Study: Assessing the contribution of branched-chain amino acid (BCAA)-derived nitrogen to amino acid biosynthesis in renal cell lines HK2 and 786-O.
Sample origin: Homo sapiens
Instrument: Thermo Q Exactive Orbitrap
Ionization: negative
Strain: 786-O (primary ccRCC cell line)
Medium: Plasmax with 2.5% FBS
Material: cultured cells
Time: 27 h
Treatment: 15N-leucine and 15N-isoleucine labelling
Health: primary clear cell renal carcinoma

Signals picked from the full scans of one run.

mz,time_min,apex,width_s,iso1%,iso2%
102.056,15.73,2.3e5,13,-,-
105.936,15.75,7.5e5,10,-,-
80.917,15.75,2.1e5,8,-,-
129.055,15.79,1.6e5,13,-,-
118.918,15.79,1.4e5,16,-,-
80.917,15.81,2.2e5,6,-,-
134.961,15.81,1.6e5,152,-,-
117.019,15.81,1.4e5,122,-,-
219.166,15.81,6.3e4,14,-,-
138.019,15.84,5.8e5,13,-,-
95.980,15.84,3.4e5,39,-,-
76.970,15.84,2.2e5,35,-,-
125.900,15.84,1.4e5,8,-,-
121.029,15.86,6.8e5,31,-,-
281.150,15.86,1.3e5,228,-,-
294.178,15.88,5.6e4,222,-,-
78.959,15.90,1.9e5,39,-,-
142.917,15.90,1.8e5,236,-,-
80.917,15.92,2.2e5,9,-,-
94.993,15.94,5.2e5,16,-,-
84.009,15.97,6.0e5,15,-,-
98.024,15.97,2.3e5,22,-,-
138.019,16.01,5.6e5,17,-,-
107.934,16.03,3.3e5,21,-,-
125.900,16.03,1.5e5,14,-,-
219.185,16.03,7.5e4,110,-,-
94.993,16.14,5.6e5,14,-,-
154.947,16.14,4.3e5,37,-,-
140.919,16.14,1.8e5,231,-,-
125.900,16.16,1.7e5,17,-,-
137.035,16.16,5.3e4,226,-,-
129.055,16.18,1.7e5,23,-,-
80.917,16.20,2.3e5,12,-,-
146.965,16.22,7.5e5,30,-,-
94.993,16.26,5.9e5,8,-,-
102.056,16.26,2.2e5,40,-,-
78.919,16.29,2.1e5,17,-,-
256.890,16.29,6.5e4,153,-,-
105.936,16.35,6.7e5,6,-,-
156.942,16.35,6.1e5,56,-,-
